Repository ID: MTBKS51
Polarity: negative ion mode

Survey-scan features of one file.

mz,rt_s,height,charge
180.908,1104,9.1e0,-
187.847,1104,5.1e0,-
418.803,1104,4.1e0,-
458.755,1105,4.1e0,-
217.859,1105,2.8e1,-
118.990,1105,8.7e0,-
541.739,1105,7.1e0,-
162.940,1105,5.1e0,-
535.716,1105,5.1e0,-
495.685,1105,3.0e0,-
145.932,1106,2.1e1,-
136.910,1106,7.5e0,-
138.010,1106,4.1e0,-
557.684,1106,4.1e0,-
358.809,1107,4.1e0,-
623.633,1107,3.2e0,-
147.896,1107,3.0e0,-
178.984,1107,1.1e1,-
177.861,1107,4.8e0,-
100.957,1107,4.1e0,-
162.902,1108,1.7e1,-
161.895,1108,5.6e0,-
118.993,1108,5.1e0,-
369.749,1108,4.1e0,-
478.730,1108,3.0e0,-
307.852,1108,2.8e1,-
453.784,1108,1.3e1,-
196.877,1108,2.0e0,-
152.895,1109,1.4e1,-
533.720,1109,6.1e0,-
147.940,1109,5.1e0,-
178.838,1109,3.0e0,-
134.868,1109,5.1e0,-
642.659,1109,4.1e0,-
468.787,1109,3.0e0,-
188.892,1109,3.0e0,-
469.777,1110,1.7e1,-
460.734,1110,3.0e0,-
510.713,1110,2.0e0,-
395.800,1110,4.6e0,-
130.890,1110,4.1e0,-
180.974,1110,3.0e0,-
254.882,1110,3.0e0,-
184.014,1110,3.0e0,-
118.942,1110,2.0e0,-
115.917,1111,5.1e0,-
101.945,1111,4.1e0,-
194.910,1111,4.1e0,-
162.894,1112,1.6e1,-
116.931,1112,1.6e1,-
362.767,1112,4.1e0,-
333.782,1112,3.0e0,-
134.987,1113,1.3e1,-
178.977,1113,1.0e1,-
206.974,1113,1.8e1,-
250.832,1113,5.1e0,-
469.771,1114,9.1e0,-
105.930,1114,9.1e0,-
570.708,1114,8.1e0,-
264.888,1114,3.0e0,-
644.597,1114,2.0e0,-
730.584,1114,3.0e0,-
292.802,1114,3.0e0,-
302.781,1114,2.0e0,-
118.942,1114,2.0e0,-
156.896,1115,1.0e1,-
336.851,1115,9.2e0,-
188.933,1115,4.1e0,-
683.624,1115,3.0e0,-
528.686,1115,2.0e0,-
173.869,1115,2.9e1,-
197.903,1116,2.0e0,-
217.863,1116,2.2e1,-
695.655,1116,2.0e0,-
502.732,1116,2.0e0,-
165.895,1117,4.1e0,-
295.838,1117,3.0e0,-
576.652,1117,2.0e0,-
103.951,1117,4.1e0,-
488.748,1117,4.1e0,-
350.862,1117,4.1e0,-
164.895,1118,6.1e0,-
206.976,1118,1.6e1,-
162.929,1118,8.1e0,-
539.697,1119,5.1e0,-
278.848,1119,3.0e0,-
392.817,1119,3.1e0,-
190.927,1120,3.1e1,-
132.871,1120,5.1e0,-
138.016,1120,4.1e0,-
219.873,1120,4.1e0,-
253.840,1120,3.0e0,-
144.948,1120,3.0e0,-
157.936,1120,2.0e0,-
162.895,1120,1.5e1,-
194.905,1120,4.1e0,-
260.826,1120,2.0e0,-
379.780,1121,7.1e0,-
334.868,1121,3.0e0,-
262.850,1122,2.1e1,-
